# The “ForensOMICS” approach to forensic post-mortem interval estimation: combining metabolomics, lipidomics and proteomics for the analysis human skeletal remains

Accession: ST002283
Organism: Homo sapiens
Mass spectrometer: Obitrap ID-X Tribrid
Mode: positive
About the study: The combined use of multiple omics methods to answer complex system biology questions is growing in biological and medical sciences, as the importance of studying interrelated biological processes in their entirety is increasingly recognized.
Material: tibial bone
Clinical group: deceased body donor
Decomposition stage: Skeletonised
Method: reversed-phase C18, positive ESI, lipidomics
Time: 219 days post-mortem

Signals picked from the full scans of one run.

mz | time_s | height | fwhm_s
596.599 | 573 | 7.4e5 | 5
798.683 | 573 | 6.2e5 | 5
598.490 | 573 | 2.0e5 | 23
549.610 | 573 | 1.8e5 | 6
648.630 | 573 | 4.3e5 | 6
593.600 | 574 | 4.2e5 | 5
616.604 | 575 | 6.8e5 | 5
656.597 | 575 | 5.1e5 | 5
638.658 | 575 | 4.4e5 | 6
717.559 | 575 | 3.1e5 | 10
840.694 | 575 | 3.1e5 | 7
756.673 | 575 | 2.2e5 | 6
841.716 | 575 | 2.2e5 | 6
662.608 | 575 | 2.1e5 | 6
686.609 | 575 | 2.0e5 | 5
664.625 | 576 | 5.2e5 | 4
974.875 | 576 | 1.9e5 | 3
888.743 | 577 | 2.5e5 | 4
843.698 | 577 | 2.0e5 | 4
786.699 | 577 | 7.3e5 | 6
638.610 | 577 | 4.6e5 | 6
665.630 | 577 | 2.9e5 | 5
590.589 | 577 | 2.9e5 | 5
620.578 | 577 | 2.7e5 | 6
743.566 | 577 | 2.5e5 | 6
968.168 | 577 | 2.2e5 | 19
378.332 | 577 | 2.0e5 | 12
935.811 | 577 | 1.9e5 | 13
608.599 | 578 | 7.9e5 | 5
692.618 | 578 | 7.1e5 | 5
859.694 | 578 | 4.1e5 | 5
763.623 | 578 | 3.3e5 | 7
749.693 | 578 | 2.9e5 | 5
973.872 | 578 | 2.2e5 | 6
620.600 | 578 | 2.1e5 | 4
536.406 | 578 | 2.0e5 | 21
784.668 | 578 | 4.0e5 | 5
812.698 | 578 | 3.8e5 | 5
854.709 | 578 | 3.2e5 | 4
630.581 | 578 | 2.1e5 | 3
837.684 | 579 | 2.8e5 | 5
683.640 | 580 | 6.6e5 | 5
534.389 | 580 | 4.1e5 | 2
930.776 | 580 | 1.8e5 | 10
725.553 | 581 | 5.6e5 | 5
850.676 | 581 | 4.1e5 | 5
753.584 | 581 | 2.2e5 | 3
602.589 | 581 | 2.1e5 | 4
596.599 | 582 | 1.0e6 | 5
772.276 | 582 | 4.9e5 | 3
810.684 | 582 | 4.3e5 | 5
519.044 | 582 | 4.2e5 | 16
1189.375 | 582 | 2.9e5 | 3
946.658 | 582 | 2.9e5 | 3
830.665 | 582 | 2.7e5 | 5
831.670 | 582 | 2.5e5 | 4
498.401 | 582 | 1.9e5 | 20
881.119 | 582 | 1.9e5 | 9
858.696 | 582 | 1.9e5 | 5
885.709 | 582 | 2.9e5 | 6
513.526 | 582 | 2.3e5 | 3
1188.376 | 582 | 2.0e5 | 4
780.630 | 582 | 2.0e5 | 7
1081.805 | 583 | 5.3e5 | 10
836.657 | 583 | 3.0e5 | 4
924.643 | 583 | 2.4e5 | 9
805.574 | 583 | 2.1e5 | 24
740.678 | 583 | 1.8e5 | 4
492.458 | 584 | 3.6e5 | 7
864.688 | 584 | 2.7e5 | 7
492.366 | 584 | 2.4e5 | 9
872.578 | 585 | 5.1e5 | 5
891.746 | 585 | 3.6e5 | 6
936.808 | 585 | 3.0e5 | 6
888.696 | 585 | 2.3e5 | 6
765.690 | 585 | 2.2e5 | 10
605.600 | 585 | 3.6e5 | 6
724.629 | 586 | 7.8e5 | 10
871.575 | 586 | 6.8e5 | 5
539.386 | 586 | 3.3e5 | 24
554.394 | 586 | 2.9e5 | 7
838.715 | 587 | 5.7e5 | 5
569.437 | 588 | 5.7e5 | 5
589.605 | 588 | 5.3e5 | 5
633.618 | 588 | 2.9e5 | 4
637.116 | 588 | 2.5e5 | 4
640.590 | 588 | 2.5e5 | 4
511.442 | 588 | 2.3e5 | 5
378.332 | 588 | 2.1e5 | 7
524.417 | 588 | 2.1e5 | 50
409.373 | 588 | 2.1e5 | 15
818.739 | 588 | 2.0e5 | 5
593.600 | 588 | 1.8e5 | 5
632.614 | 588 | 4.1e5 | 4
621.609 | 588 | 2.3e5 | 6
651.792 | 589 | 2.5e5 | 15
727.645 | 589 | 5.3e5 | 3
665.799 | 589 | 4.2e5 | 3
521.578 | 589 | 1.9e5 | 6
369.353 | 589 | 1.9e5 | 13
